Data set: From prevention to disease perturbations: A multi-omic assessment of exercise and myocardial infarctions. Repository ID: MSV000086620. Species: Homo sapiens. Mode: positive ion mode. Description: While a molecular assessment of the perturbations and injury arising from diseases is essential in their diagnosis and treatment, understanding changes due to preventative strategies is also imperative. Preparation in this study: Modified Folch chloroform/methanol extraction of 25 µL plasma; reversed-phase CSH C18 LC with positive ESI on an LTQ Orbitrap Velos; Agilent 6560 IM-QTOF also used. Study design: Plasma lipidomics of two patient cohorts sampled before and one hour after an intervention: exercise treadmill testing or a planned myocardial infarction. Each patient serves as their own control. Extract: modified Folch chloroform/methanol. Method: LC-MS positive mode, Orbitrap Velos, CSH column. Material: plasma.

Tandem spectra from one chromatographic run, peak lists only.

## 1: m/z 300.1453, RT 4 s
Product m/z  RelativeIntensity
154.1619  17
168.1139  40
221.9283  16
230.1573  25
232.1155  26
241.9849  22
258.1602  32
282.1655  91
283.2376  100
284.9226  22

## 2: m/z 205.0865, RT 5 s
Product m/z  RelativeIntensity
81.0574  28
120.9310  19
137.0168  15
146.9352  67
149.0428  100
158.9532  29
161.9687  23
177.2197  27
187.1746  95
188.1076  22

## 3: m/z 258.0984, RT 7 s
Product m/z  RelativeIntensity
115.0764  11
129.0092  10
170.0542  11
187.2040  15
199.1585  10
215.1391  20
216.9944  14
239.2865  28
240.0863  43
241.1848  100

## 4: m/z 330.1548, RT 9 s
Product m/z  RelativeIntensity
145.1116  71
151.1946  24
186.0965  76
207.0584  35
210.9864  64
258.0702  20
295.2295  27
311.3171  44
312.1460  100
313.1601  61

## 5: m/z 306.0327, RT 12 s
Product m/z  RelativeIntensity
120.9819  19
138.9925  27
148.9882  13
164.9212  3
226.8855  2
247.9786  1
265.9901  6
275.9858  3
288.0210  2
306.0324  100

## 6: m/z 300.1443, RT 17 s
Product m/z  RelativeIntensity
157.0246  15
185.2048  13
199.0043  18
214.1508  17
241.2988  28
258.0348  17
264.1748  13
272.3370  16
281.9818  100
283.2076  67

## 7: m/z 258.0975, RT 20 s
Product m/z  RelativeIntensity
116.1393  10
182.0676  9
197.2090  17
213.1183  7
215.2393  12
217.0157  25
230.1865  14
239.2302  16
240.1526  100
241.1330  78

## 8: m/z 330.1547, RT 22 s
Product m/z  RelativeIntensity
144.9925  19
186.0733  100
211.0510  14
213.1451  13
232.1895  15
244.9666  16
269.2225  15
287.8657  16
312.2937  38
313.1043  35

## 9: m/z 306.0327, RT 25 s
Product m/z  RelativeIntensity
120.9819  18
138.9925  27
148.9881  13
164.9218  3
226.8855  2
247.9787  1
265.9898  6
275.9854  4
288.0218  1
306.0324  100

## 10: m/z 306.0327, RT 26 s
Product m/z  RelativeIntensity
136.8486  24
161.0442  36
177.1757  29
245.1953  30
264.1670  28
267.9046  30
270.0126  24
287.0472  36
288.1355  100
288.9970  80

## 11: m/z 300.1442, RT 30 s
Product m/z  RelativeIntensity
168.0010  17
193.0263  13
240.0357  23
240.7863  19
242.0865  18
244.2511  13
254.1032  23
272.3351  17
282.1151  82
283.1273  100

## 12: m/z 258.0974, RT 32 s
Product m/z  RelativeIntensity
155.9982  10
168.1256  17
197.0452  11
198.9145  35
212.2612  19
215.1651  10
239.0853  44
240.1810  76
241.1152  100
241.7811  15

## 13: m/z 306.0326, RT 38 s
Product m/z  RelativeIntensity
120.9818  8
138.9925  13
148.9881  6
164.9210  2
226.8859  1
247.9784  1
265.9904  3
275.9864  2
288.0221  1
306.0325  100

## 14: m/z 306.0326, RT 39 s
Product m/z  RelativeIntensity
123.0278  16
205.1631  19
220.9264  34
259.3042  21
261.7733  29
263.9899  37
268.2165  20
287.0831  57
288.0480  100
289.1238  67

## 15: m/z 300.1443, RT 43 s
Product m/z  RelativeIntensity
139.1828  6
198.9852  9
201.2068  9
236.1051  13
239.7404  14
242.0196  22
258.8999  11
272.2346  13
282.1405  44
283.2833  100

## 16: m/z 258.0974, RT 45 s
Product m/z  RelativeIntensity
80.8988  51
123.1183  23
171.1441  19
198.1056  28
199.0981  43
217.0678  29
222.1823  17
239.0777  22
240.0159  33
241.0702  100

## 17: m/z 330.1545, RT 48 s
Product m/z  RelativeIntensity
145.0780  34
186.0986  81
207.1039  32
251.9910  42
254.0703  42
258.1857  29
272.1969  25
295.1219  36
312.3251  84
313.1938  100

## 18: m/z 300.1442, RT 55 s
Product m/z  RelativeIntensity
106.0541  18
120.1396  20
167.9140  12
193.2357  24
199.0748  22
239.2673  22
242.8727  11
272.2762  37
282.1205  48
283.1758  100

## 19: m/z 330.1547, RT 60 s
Product m/z  RelativeIntensity
186.0540  73
244.9508  28
253.1182  26
254.0093  26
270.1976  33
272.1611  30
294.0756  26
311.2117  35
312.2354  97
313.0779  100

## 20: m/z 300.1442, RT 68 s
Product m/z  RelativeIntensity
134.8493  12
150.1781  9
212.1835  14
214.0941  9
242.0477  11
256.9477  9
265.1878  13
281.2785  18
282.1902  46
283.1714  100

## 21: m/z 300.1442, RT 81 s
Product m/z  RelativeIntensity
156.1667  11
199.1721  16
226.2826  11
240.2034  24
242.0901  14
254.1111  9
271.2252  10
281.1368  9
282.2786  82
283.2457  100

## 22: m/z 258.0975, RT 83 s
Product m/z  RelativeIntensity
157.1201  25
168.1313  14
172.1834  15
189.2357  9
199.0505  10
200.0577  53
222.0542  23
226.0680  23
240.1302  58
241.1212  100

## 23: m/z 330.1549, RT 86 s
Product m/z  RelativeIntensity
164.8653  18
186.0762  100
207.2383  34
244.8990  30
270.0961  37
272.1360  29
288.2628  19
293.9238  17
312.1671  35
313.1053  71

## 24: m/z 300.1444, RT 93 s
Product m/z  RelativeIntensity
168.0256  10
199.0851  12
240.2686  24
254.3079  17
257.1424  11
258.9996  18
264.1204  37
272.2287  11
282.0639  59
283.2089  100

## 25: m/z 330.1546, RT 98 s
Product m/z  RelativeIntensity
186.0756  100
234.2254  17
245.0382  25
253.1259  18
253.9966  14
267.2530  38
270.9549  23
272.2141  33
273.0009  21
313.1288  24

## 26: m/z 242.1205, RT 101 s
Product m/z  RelativeIntensity
157.0111  14
182.1761  90
186.1224  28
197.0313  14
197.9550  32
200.0572  63
214.2606  12
223.1009  18
224.1640  100
225.0640  20

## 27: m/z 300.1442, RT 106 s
Product m/z  RelativeIntensity
117.0045  21
214.9185  23
240.2104  93
241.1522  16
254.2858  55
255.2178  19
256.1473  21
258.2605  15
282.1341  100
283.2331  59

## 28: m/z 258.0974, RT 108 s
Product m/z  RelativeIntensity
171.2217  25
190.1859  32
199.8028  62
201.1259  36
216.2458  20
217.0119  31
230.1976  45
239.1425  63
240.0927  100
241.1241  57

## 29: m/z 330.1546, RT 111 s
Product m/z  RelativeIntensity
186.0487  100
207.1151  36
245.0609  24
258.1242  19
270.0007  24
272.2056  47
288.8522  29
301.1885  35
312.1664  44
313.2178  36

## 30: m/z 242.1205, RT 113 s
Product m/z  RelativeIntensity
81.0656  35
182.1138  100
184.8930  12
199.1648  19
201.0852  27
206.0262  69
207.1078  31
214.1175  29
224.1845  73
225.1329  99

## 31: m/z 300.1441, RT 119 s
Product m/z  RelativeIntensity
238.1760  20
240.2076  22
242.1028  27
243.0144  14
247.0967  19
254.1347  15
258.3184  20
279.9797  13
282.2101  82
283.1501  100

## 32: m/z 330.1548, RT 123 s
Product m/z  RelativeIntensity
145.0728  24
186.1772  62
207.2178  27
258.1793  22
272.1826  33
287.1395  28
294.1000  23
311.1757  18
312.3771  100
313.2373  79

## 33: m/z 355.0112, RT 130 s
Product m/z  RelativeIntensity
247.0657  8
281.1711  7
293.0097  32
294.9353  55
309.0257  100
310.0364  16
311.0091  29
323.1925  9
336.3194  17
337.1460  72

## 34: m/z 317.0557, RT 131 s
Product m/z  RelativeIntensity
187.1096  2
257.0094  4
270.9454  100
271.8303  3
288.9431  52
298.0759  4
299.0054  67

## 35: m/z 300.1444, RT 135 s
Product m/z  RelativeIntensity
240.0888  7
254.1837  8
255.2201  5
256.0359  19
258.1752  5
268.1423  7
271.1631  10
272.1114  22
282.1086  33
283.1844  100

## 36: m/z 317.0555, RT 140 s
Product m/z  RelativeIntensity
122.0245  26
201.0375  45
230.1642  15
257.0641  10
271.0578  82
287.9022  13
289.1097  30
298.1729  31
299.1206  100
300.0360  10

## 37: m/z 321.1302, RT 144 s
Product m/z  RelativeIntensity
195.1776  16
261.1913  11
275.1753  12
277.0871  71
286.0295  38
289.1165  15
302.2997  13
303.2959  63
304.1614  100
321.1283  47

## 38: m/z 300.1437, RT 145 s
Product m/z  RelativeIntensity
171.2133  4
199.1553  3
200.2016  2
221.1979  3
239.2292  3
241.1055  6
257.2072  3
282.1190  15
283.1773  100

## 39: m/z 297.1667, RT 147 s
Product m/z  RelativeIntensity
133.0680  44
147.1480  9
177.1390  10
191.1533  11
195.1420  12
221.1552  12
239.0843  25
269.1088  10
279.1707  100
280.1482  19

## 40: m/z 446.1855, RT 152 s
Product m/z  RelativeIntensity
100.0738  4
321.0733  100
347.0311  16
411.2791  2
428.3260  3
429.2433  28
430.0936  3

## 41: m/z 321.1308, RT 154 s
Product m/z  RelativeIntensity
187.1305  25
195.1458  11
233.1099  25
239.0850  56
263.1458  10
275.2961  12
277.0623  45
286.1123  32
303.1586  42
304.0296  100

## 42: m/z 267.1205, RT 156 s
Product m/z  RelativeIntensity
161.1682  18
165.1002  13
185.0015  100
191.1781  20
192.1898  14
203.1727  13
207.0973  19
209.0787  80
235.1611  30
249.2134  69

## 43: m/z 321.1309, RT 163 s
Product m/z  RelativeIntensity
99.0161  14
187.1081  38
195.2037  12
232.9966  14
239.1036  30
263.2948  11
277.0674  14
286.1094  18
303.2349  100
304.1313  66

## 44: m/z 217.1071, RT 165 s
Product m/z  RelativeIntensity
111.0559  11
129.0666  8
155.0499  93
173.0790  100
199.1023  97

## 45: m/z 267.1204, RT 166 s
Product m/z  RelativeIntensity
133.1121  13
161.0569  9
191.1159  17
193.0196  9
209.1473  36
221.1567  10
231.2100  15
235.0722  14
239.1429  10
249.1340  100

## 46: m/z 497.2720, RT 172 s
Product m/z  RelativeIntensity
257.2535  5
269.1754  49
309.2683  33
337.2503  6
411.2041  9
437.1234  5
439.2594  17
465.1556  5
479.2337  40
497.2656  100

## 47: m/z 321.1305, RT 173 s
Product m/z  RelativeIntensity
187.1096  32
195.1926  50
209.1354  17
260.9164  27
272.3150  26
275.1600  17
277.1745  29
289.1872  19
302.2368  25
303.1357  100

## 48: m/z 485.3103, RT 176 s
Product m/z  RelativeIntensity
171.1072  18
211.1036  6
229.1173  40
239.1519  6
257.1476  49
297.1669  19
399.1907  80
427.2079  100
449.2427  9
467.2250  35

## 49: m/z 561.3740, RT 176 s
Product m/z  RelativeIntensity
128.9540  75
130.1562  49
164.9215  52
229.1425  100
257.1742  99
317.3137  42
333.1003  99
384.7222  42
543.2266  92
546.5179  47

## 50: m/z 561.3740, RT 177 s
Product m/z  RelativeIntensity
471.3228  14
479.0685  26
485.3730  39
500.9162  16
503.1364  25
524.7651  22
526.4415  20
542.5926  32
543.3544  100
544.4274  53

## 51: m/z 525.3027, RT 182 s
Product m/z  RelativeIntensity
211.1657  4
269.1143  9
297.1294  100
337.1851  82
442.9255  3
465.0330  5
467.2361  16
493.3613  3
507.2847  63
508.3972  8

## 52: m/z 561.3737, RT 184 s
Product m/z  RelativeIntensity
333.0663  10
476.1071  11
485.4191  28
501.0481  28
503.1932  24
529.0998  8
531.4692  15
542.3630  35
543.2756  100
544.2135  18

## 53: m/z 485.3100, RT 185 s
Product m/z  RelativeIntensity
171.1382  18
211.1714  7
229.1610  41
239.2035  6
257.1989  49
297.2009  19
399.2554  81
427.2842  100
449.2935  9
467.3034  38

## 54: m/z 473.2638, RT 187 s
Product m/z  RelativeIntensity
353.2626  24
387.1805  17
412.0666  20
413.0041  47
414.1400  22
415.1350  67
437.0751  28
454.4457  47
455.2961  100
456.2662  27

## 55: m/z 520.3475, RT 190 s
Product m/z  RelativeIntensity
264.2527  9
315.3016  3
435.1817  5
443.1581  11
460.1393  3
461.4021  4
485.3194  92
501.7553  9
502.5716  100
503.3415  95

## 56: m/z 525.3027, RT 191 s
Product m/z  RelativeIntensity
211.1004  10
269.1519  14
297.2252  100
337.1462  63
464.8528  10
467.2350  22
489.1158  10
493.3187  9
507.2518  69
508.3405  7

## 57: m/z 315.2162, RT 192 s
Product m/z  RelativeIntensity
125.0537  3
171.0842  21
211.0975  7
229.0937  100
239.1068  3
255.1433  4
257.1358  65
297.1302  11

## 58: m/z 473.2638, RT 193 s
Product m/z  RelativeIntensity
257.1936  24
321.1543  26
387.4133  53
391.0745  26
405.3506  32
415.1657  100
432.1889  22
437.1657  37
441.3242  26
455.3939  70

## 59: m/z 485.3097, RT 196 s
Product m/z  RelativeIntensity
171.0334  15
229.1036  31
257.0663  45
285.0750  12
297.2395  16
399.2193  55
417.1950  7
427.2445  100
467.2641  47
468.2297  6

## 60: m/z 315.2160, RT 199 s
Product m/z  RelativeIntensity
125.0412  2
171.0673  22
211.1402  6
229.1107  100
239.1150  3
257.1430  67
297.1563  10

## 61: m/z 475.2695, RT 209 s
Product m/z  RelativeIntensity
303.1713  31
325.1522  14
351.2486  53
414.3983  17
415.1945  100
416.2338  78
417.0511  13
429.4538  13
457.1550  27
457.9556  16

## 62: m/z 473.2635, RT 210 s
Product m/z  RelativeIntensity
203.1113  12
287.8360  21
335.1140  23
354.3305  23
357.1035  9
383.2705  18
397.0484  10
415.1617  100
434.8222  20
455.4494  73

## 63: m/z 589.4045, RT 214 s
Product m/z  RelativeIntensity
257.1749  100
277.1858  12
333.0993  33
396.3703  11
469.1825  42
503.1986  39
527.0292  12
528.0720  11
571.2569  30
587.2392  13

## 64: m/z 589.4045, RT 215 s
Product m/z  RelativeIntensity
257.1716  27
469.1180  90
503.1676  21
513.3560  17
529.2283  27
531.1152  52
553.1202  16
570.3320  39
571.2201  100
572.3257  20

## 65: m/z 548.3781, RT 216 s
Product m/z  RelativeIntensity
443.3206  6
488.2496  3
512.2882  5
513.3496  55
529.6436  4
530.6569  25
531.3710  100

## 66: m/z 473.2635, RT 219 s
Product m/z  RelativeIntensity
174.9902  11
259.2643  7
295.8676  4
328.2203  9
351.3743  7
407.2944  10
415.1850  100
418.0929  5
455.2782  18

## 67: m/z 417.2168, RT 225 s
Product m/z  RelativeIntensity
91.0095  4
119.0340  100
120.0306  57
126.9525  8
132.9995  6
134.0118  3
277.0587  3
278.0690  5
295.0951  11
296.0434  15

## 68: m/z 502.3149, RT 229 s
Product m/z  RelativeIntensity
94.8897  8
119.0853  100
135.0797  25
178.8130  11
208.9655  7
226.8737  8
234.1318  11
246.0948  8
294.2137  8

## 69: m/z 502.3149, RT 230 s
Product m/z  RelativeIntensity
119.1498  5
295.2192  4
412.3553  3
415.1968  100
417.3522  4
425.2981  4
441.9373  3
444.3534  5
484.4231  14
485.4274  24

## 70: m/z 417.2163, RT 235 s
Product m/z  RelativeIntensity
91.0358  4
119.0555  100
120.0457  63
126.9862  7
128.0478  3
133.0906  6
277.0506  3
278.0572  6
295.0675  11
296.0811  17

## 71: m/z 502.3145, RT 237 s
Product m/z  RelativeIntensity
119.0854  100
129.0836  8
135.0796  15
217.8557  7
219.2423  10
264.2711  11
389.8593  8
397.9366  7
463.7184  7
502.3209  45

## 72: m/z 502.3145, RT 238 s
Product m/z  RelativeIntensity
119.0725  6
264.2889  3
295.1204  4
397.2759  4
415.1751  100
442.1376  2
467.3219  3
484.3574  9
485.2884  38

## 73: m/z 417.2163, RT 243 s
Product m/z  RelativeIntensity
91.0495  3
119.1016  100
120.0559  62
126.9923  7
133.0262  5
134.0533  3
277.0801  3
278.0587  5
295.0992  11
296.0784  17

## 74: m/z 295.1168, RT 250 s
Product m/z  RelativeIntensity
97.0473  17
109.1364  3
127.0208  12
133.0466  100
145.0128  12
151.0322  25
229.1306  4
247.1319  5
259.0768  3
277.0954  92

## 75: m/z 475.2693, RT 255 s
Product m/z  RelativeIntensity
195.0529  20
303.0766  48
341.1223  15
359.0179  22
399.1360  21
415.1290  100
416.3217  62
417.3096  24
457.3235  53
458.2986  26

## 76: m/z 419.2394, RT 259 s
Product m/z  RelativeIntensity
119.0360  9
120.0892  10
127.0717  7
275.0717  10
359.0884  5
376.2116  4
383.1794  6
401.2975  16
402.1904  4
419.2356  100

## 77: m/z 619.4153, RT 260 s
Product m/z  RelativeIntensity
437.1003  100
453.1970  30
537.3442  22
543.3583  53
559.2623  28
561.1735  62
583.1767  22
600.6446  34
601.3948  63
602.5397  40

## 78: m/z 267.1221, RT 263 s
Product m/z  RelativeIntensity
83.0207  59
101.0844  61
107.0516  100
149.1495  26
153.1144  7
159.1906  43
161.0802  22
201.0875  12
239.0913  9
249.1922  56

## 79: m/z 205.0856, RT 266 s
Product m/z  RelativeIntensity
123.0685  6
149.1281  6
153.9019  7
192.1129  6
205.0873  100

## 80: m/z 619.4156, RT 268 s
Product m/z  RelativeIntensity
363.2018  12
437.1359  53
499.0955  12
534.1132  12
543.4218  15
559.0995  33
561.2058  31
575.1310  15
601.4970  37
602.3290  100

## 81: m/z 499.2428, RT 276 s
Product m/z  RelativeIntensity
243.1808  31
257.2341  15
413.2050  100
439.1236  42
441.2733  14
463.2909  19
467.4136  21
480.1554  14
481.3429  78
482.2288  26

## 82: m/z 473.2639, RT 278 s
Product m/z  RelativeIntensity
197.0107  8
257.1482  10
329.2180  26
330.2034  12
369.1823  16
413.1298  15
437.2658  21
454.3894  14
455.2766  100
456.3398  20

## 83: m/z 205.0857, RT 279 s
Product m/z  RelativeIntensity
102.8717  5
157.0947  5
205.0869  100

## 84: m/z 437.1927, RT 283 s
Product m/z  RelativeIntensity
210.2027  28
228.1729  17
303.1786  29
377.0733  11
392.9402  5
396.1472  8
418.4773  9
419.3036  30
420.2576  9
437.1923  100

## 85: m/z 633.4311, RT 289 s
Product m/z  RelativeIntensity
339.1561  13
535.2615  19
557.3850  16
573.1815  36
575.1793  35
590.2342  21
614.6937  15
615.3606  26
616.3104  100
625.0765  14

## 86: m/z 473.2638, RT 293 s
Product m/z  RelativeIntensity
329.1923  33
357.0991  19
413.0172  22
414.2837  12
415.1541  26
429.0906  12
437.3388  23
454.3269  24
455.2578  100
456.2521  22

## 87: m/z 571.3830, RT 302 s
Product m/z  RelativeIntensity
229.1647  6
257.1432  9
297.1986  4
315.2320  5
343.2695  4
399.2418  5
427.2708  23
485.2926  76
513.3322  100
553.3513  7

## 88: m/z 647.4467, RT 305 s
Product m/z  RelativeIntensity
304.0933  10
509.4948  10
531.0575  8
543.1404  11
565.1800  9
571.3849  79
587.2742  20
589.1504  32
629.4301  34
630.4411  100

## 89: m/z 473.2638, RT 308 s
Product m/z  RelativeIntensity
357.2117  7
377.3495  10
415.0367  14
417.3598  8
427.0736  7
437.0473  27
455.2194  100
456.2436  64
463.9447  14
464.8867  9

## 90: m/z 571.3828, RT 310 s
Product m/z  RelativeIntensity
229.1436  5
257.1756  9
297.2283  3
315.2312  4
343.2379  3
427.2951  22
467.4326  3
485.3131  62
513.3194  100
553.3540  6

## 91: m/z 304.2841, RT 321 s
Product m/z  RelativeIntensity
74.1059  6
86.0569  2
118.1312  5
122.0394  100
256.2260  19
286.2474  19
287.2197  22
304.2816  7

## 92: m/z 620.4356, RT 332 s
Product m/z  RelativeIntensity
491.2455  3
535.1558  4
560.3243  6
562.1890  3
562.8590  3
576.7317  3
584.1492  4
585.4077  100
602.2709  14
603.3804  40

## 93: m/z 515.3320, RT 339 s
Product m/z  RelativeIntensity
104.1073  46
125.0959  45
133.0853  44
171.1012  100
172.1049  51
257.1733  84
258.1758  51
357.1488  55
428.2715  64
456.2185  72

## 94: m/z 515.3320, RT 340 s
Product m/z  RelativeIntensity
428.1751  9
429.2101  20
454.3996  10
455.1507  12
456.5006  16
457.2849  15
479.0922  15
497.4362  100
498.3994  90
506.7319  20

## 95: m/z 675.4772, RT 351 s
Product m/z  RelativeIntensity
256.2250  9
257.2585  5
353.1923  5
577.2574  6
599.4507  40
617.2122  10
639.2205  15
640.3724  8
657.3974  25
658.3799  100

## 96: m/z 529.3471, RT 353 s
Product m/z  RelativeIntensity
371.1696  5
403.3056  3
423.0180  4
428.3933  3
442.2978  6
443.4260  5
471.2923  4
493.2483  5
511.2973  100
512.3683  75

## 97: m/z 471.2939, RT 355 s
Product m/z  RelativeIntensity
171.0927  7
215.0660  12
257.1551  100
325.1867  8
367.1458  2
385.2073  43
413.2329  3
435.2130  6
453.2699  10
454.3074  2

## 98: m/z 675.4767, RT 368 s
Product m/z  RelativeIntensity
490.3403  4
572.1866  7
573.0493  6
590.4174  13
601.4818  4
617.1069  7
637.0096  5
639.2487  9
657.3538  24
658.4004  100

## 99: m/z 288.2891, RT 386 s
Product m/z  RelativeIntensity
88.0477  5
106.0899  13
191.1136  1
197.2096  1
226.2570  3
228.0602  1
244.2484  2
246.1642  1
270.1830  25
288.2866  100

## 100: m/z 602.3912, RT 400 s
Product m/z  RelativeIntensity
542.2756  21
543.2164  9
544.3007  100
584.4481  7
585.4394  23
